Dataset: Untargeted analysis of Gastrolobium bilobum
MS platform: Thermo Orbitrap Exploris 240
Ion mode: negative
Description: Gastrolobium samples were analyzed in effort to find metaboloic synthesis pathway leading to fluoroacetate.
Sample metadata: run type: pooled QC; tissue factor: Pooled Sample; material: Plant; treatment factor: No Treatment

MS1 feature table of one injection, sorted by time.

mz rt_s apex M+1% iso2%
190.0357 64 6.8e4 - -
136.0517 64 6.3e4 - -
133.0507 64 6.2e4 - -
202.0728 64 3.9e4 - -
102.0196 64 3.8e4 - -
190.8425 64 3.7e4 - -
74.0239 64 3.2e4 - -
238.1297 64 9.1e4 - -
541.2725 64 5.4e4 - -
273.0202 64 5.3e4 - -
163.0612 64 4.8e4 - -
245.0775 64 4.7e4 - -
82.9719 64 3.8e4 - -
168.0667 64 3.7e4 - -
145.0143 65 2.0e5 - -
327.0235 65 5.5e4 - -
174.0772 65 3.8e4 - -
294.0843 65 3.0e4 - -
112.9993 65 3.0e4 - -
492.3139 65 2.0e5 20 -
343.2087 65 8.0e4 - -
190.0802 65 5.8e4 - -
244.0587 65 5.7e4 - -
248.0793 65 3.8e4 - -
584.3286 65 9.3e4 58 -
209.0667 65 7.5e4 - -
115.0037 65 6.6e4 - -
509.3039 65 5.0e4 - -
195.1010 65 4.9e4 - -
90.9999 65 2.8e5 - -
292.1767 65 1.3e5 - -
206.1033 65 8.7e4 - -
186.0715 65 5.1e4 - -
281.0879 65 5.1e4 - -
322.1144 65 5.1e4 - -
262.0909 65 5.0e4 - -
112.0122 65 3.0e4 - -
211.0936 66 2.0e5 - -
184.0746 66 1.3e5 - -
71.0138 66 1.2e5 - -
